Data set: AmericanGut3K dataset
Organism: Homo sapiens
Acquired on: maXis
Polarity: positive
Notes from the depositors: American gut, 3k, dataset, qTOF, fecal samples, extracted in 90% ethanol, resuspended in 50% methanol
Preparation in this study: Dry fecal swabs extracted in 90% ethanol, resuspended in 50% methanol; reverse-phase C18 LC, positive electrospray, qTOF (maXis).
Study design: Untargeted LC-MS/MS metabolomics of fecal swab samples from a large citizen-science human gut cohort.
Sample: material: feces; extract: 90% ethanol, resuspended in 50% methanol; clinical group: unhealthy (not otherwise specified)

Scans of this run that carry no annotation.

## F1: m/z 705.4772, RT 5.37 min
339.2706   7
357.2797   100
358.2843   29
359.2852   5
375.2897   10

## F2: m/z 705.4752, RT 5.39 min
215.1799   5
221.1550   5
339.2727   6
355.2631   15
357.2799   100
358.2836   28
359.2874   5
373.2755   15
375.2903   10

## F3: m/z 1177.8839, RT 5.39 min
339.2690   8
357.2793   100
358.2824   25
375.2895   16
783.5831   4
785.5954   48
786.5957   24
787.6025   6

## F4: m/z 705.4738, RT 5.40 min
247.1725   5
337.2537   7
339.2666   9
355.2615   16
356.2658   4
357.2797   100
358.2842   26
359.2901   4
373.2726   11
374.2764   4
375.2885   6

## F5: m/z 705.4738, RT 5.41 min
161.1339   6
215.1788   5
263.2013   4
337.2544   7
339.2660   4
355.2646   18
356.2645   6
357.2802   100
358.2843   23
373.2731   13
375.2900   7

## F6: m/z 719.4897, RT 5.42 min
133.1033   4
143.0822   5
175.1517   5
187.1468   5
195.1384   5
215.1764   4
216.1844   5
225.1623   11
229.1577   4
247.1683   5
263.1987   5
285.1899   9
321.2537   5
339.2698   8
355.2641   21
356.2669   4
357.2796   100
358.2837   21
373.2737   25
375.2889   9
376.2994   7
410.3259   11

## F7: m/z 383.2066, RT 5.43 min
81.0678   6
83.0863   8
133.1040   7
135.1185   10
173.1541   7
193.0777   6
205.0345   8
215.1814   6
221.0325   7
239.0891   6
263.1674   9
265.1155   8
298.0398   6
298.2413   6
311.2455   6
315.7567   10
323.1795   10
345.1804   7
351.8568   9
363.2677   11
381.2682   11
383.2028   100

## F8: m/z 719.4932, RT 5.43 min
143.0852   5
149.1374   4
183.1162   5
189.1649   4
195.1384   5
215.1830   8
223.1508   6
225.1619   9
247.1737   5
285.1843   6
337.2507   8
339.2686   7
345.2094   5
355.2650   27
356.2738   6
357.2789   100
358.2930   14
359.2832   9
373.2746   20
375.2870   8
390.3156   5
410.3293   5

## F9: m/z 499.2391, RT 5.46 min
91.0543   4
119.0866   8
133.1008   7
175.1489   42
176.1512   5
317.1753   5
377.1966   9
437.2168   22
438.2216   5
497.2365   100
499.2451   5

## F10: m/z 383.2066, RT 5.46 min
123.1213   6
137.0914   6
142.0770   5
165.0889   11
185.1220   10
231.1958   5
233.2418   5
240.9811   5
260.1436   6
261.1366   4
264.1259   5
267.1205   7
271.1199   5
285.2368   4
314.2530   5
335.2775   6
336.1677   5
363.2076   4
365.2076   8
365.2801   5
373.7155   5
383.2032   100

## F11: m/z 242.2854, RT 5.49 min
83.0844   9
85.1021   7
97.0220   9
113.1309   6
159.0796   6
173.1428   10
181.1567   12
183.1758   6
220.0990   11
221.1257   7
223.1712   5
224.8871   7
242.2831   100

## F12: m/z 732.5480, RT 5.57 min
117.0886   16
131.0708   22
133.0853   10
143.0852   7
171.1179   17
175.1401   20
233.1834   8
297.1847   8
313.2126   11
313.2574   9
349.2651   10
405.1650   7
419.1735   16
504.9878   8
577.6065   9
649.1444   7
657.3278   19
658.3356   8
715.5299   14
728.5111   8
730.3798   13
732.5413   100

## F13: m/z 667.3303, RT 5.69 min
89.0608   7
119.0878   7
120.0824   9
133.0857   7
145.1017   7
171.1139   9
267.2113   6
285.2224   6
327.1966   7
346.2130   7
367.2234   7
369.2070   8
547.2811   7
549.2643   8
587.3019   8
607.3097   16
608.3214   9
609.2858   9
610.2910   8
665.3404   11
665.4627   8
667.3286   100

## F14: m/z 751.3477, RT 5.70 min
87.0428   13
89.0600   17
133.0864   23
163.1210   14
211.1487   18
225.1653   21
265.1749   15
385.1805   13
459.1689   14
514.3001   13
551.3293   13
560.3649   17
611.3513   12
613.3277   15
629.3914   17
691.3217   15
692.9147   15
693.3434   13
702.4037   12
731.3210   14
741.7456   13
751.3489   100

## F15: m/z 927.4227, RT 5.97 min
89.0621   10
157.1010   10
159.1200   7
179.0833   8
480.3210   7
627.3057   13
697.8643   7
747.3563   8
805.4073   11
807.3734   14
808.3771   7
825.5654   8
826.5521   10
827.5608   9
864.4045   9
865.4056   10
867.3995   27
923.0032   9
923.4287   21
924.4420   16
925.4312   48
927.4263   100

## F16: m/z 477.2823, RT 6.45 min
95.0838   1
105.0692   1
121.0640   1
133.0900   1
165.0916   13
166.0954   1
170.0583   1
237.1294   1
251.0465   1
307.1051   1
319.2720   1
338.2451   1
351.1402   1
363.1712   1
419.2686   2
421.0237   1
439.3119   1
441.3427   2
442.3379   1
474.3363   1
475.3005   1
477.2826   100

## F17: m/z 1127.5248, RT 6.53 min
131.0869   5
159.1161   6
185.1309   5
251.1799   5
445.3156   5
707.3712   4
767.3974   6
827.4188   5
887.4462   7
948.4692   6
950.4631   5
1005.4521   4
1007.4868   9
1007.5336   5
1008.4878   6
1067.4921   16
1123.5105   5
1123.5684   8
1124.5599   5
1125.5459   28
1125.7170   6
1127.5261   100

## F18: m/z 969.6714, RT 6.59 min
163.1507   3
307.2461   3
326.1105   2
415.2955   2
484.6556   2
607.3232   4
667.3438   5
727.3677   4
787.4674   2
793.4263   3
815.2203   3
853.4733   3
907.3896   3
909.4414   4
913.4545   3
965.7142   9
966.5071   3
966.5640   3
966.6965   3
967.3082   2
967.4638   13
969.6665   100

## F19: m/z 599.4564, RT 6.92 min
89.0607   6
133.0858   4
255.2332   100
256.2383   13
581.4294   9
582.4292   4
596.3937   4
599.4611   7

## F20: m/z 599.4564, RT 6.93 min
133.0886   8
177.1155   4
255.2330   100
256.2340   20
581.4259   24
599.4537   14

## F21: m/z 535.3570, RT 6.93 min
89.0592   13
163.0751   6
177.1113   9
209.1245   6
239.1669   10
251.1997   10
255.2325   100
256.2365   9
256.2675   6
273.2351   7
291.1284   9
327.2300   6
352.2666   7
363.2964   6
385.2726   6
413.3055   13
415.2889   9
434.3333   7
448.2868   7
475.3789   6
532.3851   13
533.3690   25

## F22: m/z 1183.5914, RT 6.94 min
141.0712   5
199.1475   4
473.1389   7
501.3839   5
823.4557   5
883.4914   6
941.5228   4
943.5108   11
944.5169   6
1001.5466   5
1003.5140   9
1004.5224   5
1063.5378   13
1064.5155   6
1122.5956   7
1123.5615   13
1124.5591   7
1179.6127   7
1180.5696   7
1180.6300   5
1181.6060   36
1183.5907   100

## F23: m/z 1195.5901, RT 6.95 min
133.0917   4
215.0835   4
223.1683   5
249.1667   4
271.1687   7
351.2435   5
508.3211   5
705.4196   4
776.4313   5
778.4532   5
835.4610   5
1015.5203   12
1075.5409   17
1076.5289   7
1135.5889   14
1136.5664   5
1136.6166   7
1137.5642   8
1191.6472   6
1192.6514   12
1193.6379   4
1195.5898   100

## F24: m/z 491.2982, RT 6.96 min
109.1008   7
123.1194   6
125.0985   9
135.1161   12
149.1248   11
175.1467   8
233.2218   12
234.2332   8
255.2311   28
256.2413   6
353.2766   18
375.2493   8
405.2286   7
413.2891   36
414.2985   10
433.2940   6
435.2641   13
471.3666   6
473.3547   7
488.3660   7
489.3671   7
491.2991   100

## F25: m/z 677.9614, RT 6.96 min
89.0589   92
117.0944   80
124.0815   51
131.0735   63
133.0883   39
135.1178   46
145.1096   36
177.1132   44
190.1219   46
203.1802   35
232.1277   51
291.2111   34
405.1801   39
439.2831   51
499.3066   68
525.4252   38
526.0007   40
559.3195   51
619.3467   100
658.4492   41
675.4119   69
675.4415   79

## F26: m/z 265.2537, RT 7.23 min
85.0975   9
95.0856   20
109.1005   10
111.1138   17
121.1080   10
122.1063   13
123.1193   12
149.1301   7
165.1628   12
179.0842   5
191.1469   8
247.2164   8
247.2462   42
263.1353   8
265.2567   100

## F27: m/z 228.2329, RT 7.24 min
108.0431   8
108.9581   4
146.9757   4
158.9635   10
166.9893   6
204.9717   8
210.2254   4
211.1266   9
225.8816   5
228.2305   100

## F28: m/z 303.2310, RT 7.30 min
80.0499   14
81.0359   11
111.1157   8
119.0866   18
123.1192   8
147.1178   10
152.1459   9
173.1221   12
180.1053   11
239.1527   9
239.1847   14
269.1158   6
301.2118   7
301.3304   11
303.2299   100

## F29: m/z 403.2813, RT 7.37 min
85.1045   3
88.0506   3
97.0639   7
109.0645   8
109.1019   3
119.0907   3
121.0921   3
123.0803   3
163.1470   3
175.0661   3
175.1101   5
175.1465   5
211.2010   4
223.1149   4
225.1706   3
237.0517   3
265.1481   5
319.1514   3
374.9304   3
401.2760   5
401.3435   58
403.2833   100

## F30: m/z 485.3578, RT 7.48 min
83.0861   4
87.0464   4
105.0722   3
119.0886   4
123.0845   4
146.0951   6
166.0909   9
184.0942   4
193.1428   5
194.1198   8
206.1180   23
217.1206   4
267.2117   3
317.2139   3
336.3278   5
337.3339   4
365.7321   4
444.3148   4
471.3558   4
482.4015   34
483.4047   37
485.3585   100

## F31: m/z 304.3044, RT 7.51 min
91.0548   4
121.1040   3
153.0883   3
202.0875   5
249.8965   5
257.0245   4
259.2437   4
269.2171   5
285.2333   3
287.1625   4
302.2690   3
304.3015   100

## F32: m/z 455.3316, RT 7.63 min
98.9841   2
109.1003   2
137.1334   3
149.1362   3
159.1219   2
173.0202   8
174.0323   4
189.1152   2
200.2010   2
201.1696   2
227.1812   3
236.1747   2
245.1925   3
253.1357   3
255.8012   3
331.2019   3
333.2805   5
437.3481   3
439.3523   4
452.3096   3
453.3257   3
455.3362   100

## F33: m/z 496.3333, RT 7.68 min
89.0580   28
109.1022   22
111.1193   14
117.0898   13
123.1198   18
124.0790   15
133.0872   37
155.0945   13
175.1338   20
177.1113   32
203.1256   14
231.2189   13
244.1557   13
254.1448   26
259.2386   13
265.1649   12
283.2662   13
357.2001   15
435.3236   22
485.3397   17
494.4084   20
496.3315   100

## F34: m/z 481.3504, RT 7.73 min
79.9787   3
87.0448   3
89.0602   5
98.9873   3
121.1031   3
132.0769   3
147.1163   2
167.1458   3
194.1183   5
227.1339   3
340.9808   4
349.1842   3
361.7538   2
365.2307   2
371.2350   3
381.3281   3
461.3930   4
465.3101   3
478.3950   2
479.2556   3
479.3378   6
481.3474   100

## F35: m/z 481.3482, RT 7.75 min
81.0701   3
109.0994   5
133.0918   5
159.1171   2
181.0882   3
194.1209   5
201.0175   2
206.1201   5
220.1292   4
301.1570   4
308.1443   3
310.2982   4
353.1536   2
361.3139   4
417.2777   2
419.2867   3
425.3428   2
439.4419   2
453.7342   2
462.3611   3
479.3428   5
481.3524   100

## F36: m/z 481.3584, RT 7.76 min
75.0418   6
83.0861   5
89.0608   9
124.1093   5
133.0902   9
149.0926   5
178.1026   6
184.0589   6
207.1038   8
234.1504   5
271.1248   5
277.9655   5
366.0320   6
383.1680   6
421.3303   5
435.3946   6
443.3517   5
461.3718   6
466.3916   10
474.2816   6
479.3375   14
481.3561   100

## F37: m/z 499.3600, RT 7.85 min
85.0687   9
99.0801   11
123.1172   10
130.9503   15
135.1184   10
144.0584   9
146.0896   12
149.1386   11
177.1148   10
190.0779   8
190.1160   13
193.1972   9
202.1489   9
210.1464   12
222.1472   18
233.0701   10
235.1570   11
243.1715   8
463.2409   9
497.0937   9
497.5826   11
499.3572   100

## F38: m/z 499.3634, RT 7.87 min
97.0993   8
132.1052   7
149.1312   11
164.1255   8
175.1390   7
199.1814   10
203.1343   7
235.0622   10
263.2720   7
368.2978   8
413.3958   11
457.2891   8
461.4167   8
478.3971   7
480.2457   6
482.4066   7
496.4009   7
496.5886   9
497.3035   7
497.3432   24
497.4105   8
499.3612   100

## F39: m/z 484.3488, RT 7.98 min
81.0113   8
81.0321   8
108.0889   10
110.0617   8
115.1117   43
117.0874   9
121.1070   8
123.1198   8
140.9578   8
173.1530   10
194.1216   24
206.1190   14
214.1598   9
231.1962   22
233.1754   8
311.2944   9
362.3286   10
398.2751   11
464.3935   15
481.2618   14
481.3477   20
482.3999   100

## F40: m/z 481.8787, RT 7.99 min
97.1044   49
101.0627   54
115.1096   65
117.0931   100
123.1127   40
133.1020   46
137.1332   52
150.1346   55
174.1564   54
185.1405   38
228.2146   42
231.2037   52
233.1750   49
265.1142   43
278.2201   43
283.2340   52
383.3255   51
447.3830   43
461.3605   48
465.3707   49
479.3207   54
479.3843   57

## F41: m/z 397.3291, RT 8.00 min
113.0630   4
115.0550   6
125.1348   7
126.1367   6
142.1220   5
145.1066   5
158.0373   4
184.0793   4
186.1397   5
205.1655   6
223.1504   5
232.1758   5
254.1094   4
255.1918   4
293.2241   4
313.2781   4
354.2904   4
356.2111   6
376.0949   5
395.1262   4
395.3351   17
397.3313   100

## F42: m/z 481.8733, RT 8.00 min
81.0306   81
115.1184   60
117.0895   50
121.0943   33
126.0602   26
151.0771   40
173.1493   56
196.1322   33
206.1139   36
231.0571   29
231.1964   44
256.2660   24
302.2186   34
349.0068   27
417.1758   26
438.4091   36
439.1864   25
460.2447   25
463.3967   55
479.2723   39
479.3308   100
480.2773   35

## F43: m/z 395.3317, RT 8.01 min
85.1040   24
89.0591   33
90.0615   23
95.0807   22
113.0578   25
118.0967   23
123.1158   27
125.1402   33
133.1007   38
199.1501   21
201.1632   20
213.1517   22
227.1400   21
251.1832   34
267.2286   21
269.1883   20
311.2416   33
332.2806   23
375.3127   43
377.3272   27
393.2047   20
395.3365   100

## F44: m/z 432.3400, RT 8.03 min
98.9865   12
120.0804   86
122.0725   12
137.1310   11
138.0578   21
151.0748   30
165.0918   17
166.0168   12
166.0511   33
166.0898   100
167.0907   19
196.1647   12
229.0019   23
231.0182   10
248.9904   10
311.3027   29
312.3069   10
394.3051   11
403.3517   12
421.7511   14
430.2730   11
430.3419   11

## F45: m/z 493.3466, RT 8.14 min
83.0872   7
89.0603   7
117.0952   5
137.1286   5
149.0274   10
161.1312   6
163.0403   9
197.1542   7
229.1217   6
239.1566   6
242.0555   7
261.2667   5
329.1770   11
375.9849   6
393.3730   6
419.2450   9
430.2291   8
433.2877   6
433.3358   6
437.2700   6
491.3213   5
493.3523   100

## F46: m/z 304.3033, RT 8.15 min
80.0489   8
113.0595   3
151.0863   3
155.0857   3
304.3012   100

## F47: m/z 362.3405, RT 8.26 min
79.0566   7
89.0630   11
97.1001   6
137.1311   7
149.1388   9
163.1651   10
271.2419   7
282.8769   8
285.7032   6
289.0909   10
306.2729   4
315.1399   5
342.2943   7
360.3794   11
362.3402   100

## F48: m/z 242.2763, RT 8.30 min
85.1017   100
167.0888   13

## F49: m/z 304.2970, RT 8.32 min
80.0487   3
93.0687   2
201.9136   4
217.2013   2
221.2287   2
304.3008   100

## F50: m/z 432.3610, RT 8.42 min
98.9861   18
109.0999   15
110.1046   6
121.0681   6
145.1058   6
151.0765   16
152.0849   13
164.0859   33
175.1116   4
176.0874   7
189.0939   12
191.1071   100
192.1149   26
203.1030   8
393.3156   6
414.3473   7
430.2713   6
432.3597   75

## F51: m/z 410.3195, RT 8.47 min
81.0691   15
83.0897   6
95.0899   8
109.1040   14
135.1163   9
150.0671   6
151.0770   65
152.0766   7
165.1020   5
178.9939   5
189.0910   14
191.1071   20
191.1451   6
192.1133   6
203.1122   7
206.1316   6
217.1991   7
259.2452   8
274.1988   11
284.2047   7
373.3825   6
410.3212   100

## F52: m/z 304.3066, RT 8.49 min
80.0521   100
81.0714   41
85.1003   29
107.0762   36
113.0615   41
137.1355   27
262.8372   29
286.2074   23
291.2372   47
302.2645   36
302.3084   53

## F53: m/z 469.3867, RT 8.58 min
109.1042   3
133.0829   3
151.1198   3
173.0041   2
196.1268   3
205.1601   3
215.1876   3
231.0063   3
251.2071   4
270.2512   3
313.0154   3
325.1360   4
331.1821   2
347.2078   3
387.3492   2
416.2654   3
435.2643   3
466.5279   4
467.2690   7
467.3324   6
467.5141   3
469.3857   100

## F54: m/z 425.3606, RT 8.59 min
96.0924   13
121.1006   9
131.0861   8
132.1005   16
161.1330   11
163.1057   8
163.1475   11
195.1217   10
202.1689   9
203.1048   8
203.1288   10
205.1232   8
205.2062   10
215.1869   8
217.1301   9
219.2182   8
307.1177   10
312.3040   9
331.2591   10
354.3325   10
386.7387   12
425.3597   100

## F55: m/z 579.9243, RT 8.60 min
81.0327   30
95.0875   24
115.1124   36
117.0901   44
125.0965   30
171.1052   25
173.1534   32
207.1414   23
233.1802   22
243.1805   42
245.2324   24
272.2068   21
291.2324   27
302.2249   27
334.2411   20
352.2409   31
543.4722   26
559.4725   100
560.4736   64
576.4752   23
577.4068   32
577.4849   64

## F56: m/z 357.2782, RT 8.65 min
81.0674   9
85.0974   8
109.1015   10
141.1639   10
147.0807   7
153.0903   13
155.0744   8
159.0769   9
163.1494   12
165.1304   8
215.1828   8
216.1510   7
235.1678   13
249.1880   18
261.1889   9
300.2903   13
310.3094   8
316.0837   9
338.2640   7
338.3477   18
340.3561   8
357.2752   100

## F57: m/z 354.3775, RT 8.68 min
79.0204   8
95.0879   8
109.1072   11
117.0556   12
133.1014   8
149.1349   14
154.0965   9
156.0953   9
175.1107   10
202.0531   10
203.1778   8
259.2049   15
269.2303   10
276.8786   14
284.2923   11
285.2818   9
295.2171   13
331.2771   8
335.2503   10
336.2581   9
338.2598   9
354.3752   100

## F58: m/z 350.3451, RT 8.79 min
95.0882   7
142.9713   7
157.0986   4
166.1269   4
171.1218   8
179.1482   7
191.1745   5
207.2079   5
273.2044   4
291.2496   3
347.1515   5
350.3434   100

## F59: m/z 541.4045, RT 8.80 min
83.0856   7
87.0398   6
99.0796   5
115.0747   7
147.0961   7
165.0918   8
171.1305   7
242.2976   7
256.2668   10
270.2812   6
281.2991   6
283.2812   11
303.2557   6
310.1106   7
328.3320   5
373.6996   7
384.3336   5
409.7737   5
430.2957   5
538.4180   6
538.8460   6
541.4052   100

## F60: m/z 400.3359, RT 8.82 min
81.0694   6
115.0817   6
133.1036   7
137.0582   31
138.0683   23
150.0631   17
151.0658   8
160.0848   9
163.0793   8
169.1958   6
177.0692   7
177.0920   30
190.9012   7
241.2261   9
269.2323   8
299.1614   30
312.1819   11
353.2363   12
381.3591   9
383.2647   6
398.3667   11
400.3325   100

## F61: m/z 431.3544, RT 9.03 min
85.1030   13
98.9840   100
114.1426   12
131.0846   9
135.0745   10
137.0605   18
145.1055   10
151.0802   18
166.0629   8
167.0744   17
205.0857   15
207.1015   10
243.1284   13
267.1025   8
272.2583   10
317.1099   12
389.3423   8
411.3562   8
417.1823   10
429.2852   21
429.3374   17
431.3488   70

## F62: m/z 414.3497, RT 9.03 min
77.0469   3
86.0969   3
119.0879   4
123.0835   6
125.0171   3
137.0631   9
138.0658   4
150.0705   9
151.0754   62
152.0795   7
153.0578   4
165.0925   6
175.0744   3
177.0929   8
191.1079   15
205.1260   5
229.1136   4
287.2809   3
341.2866   3
395.3710   4
396.3787   3
414.3500   100

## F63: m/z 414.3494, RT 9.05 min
109.0994   4
112.1204   3
119.0885   4
123.0820   3
135.0804   5
145.0977   3
150.0684   14
151.0763   55
152.0802   14
153.0587   3
153.0850   2
175.1105   4
177.0906   5
191.1059   15
205.1244   5
412.3684   5
414.3480   100
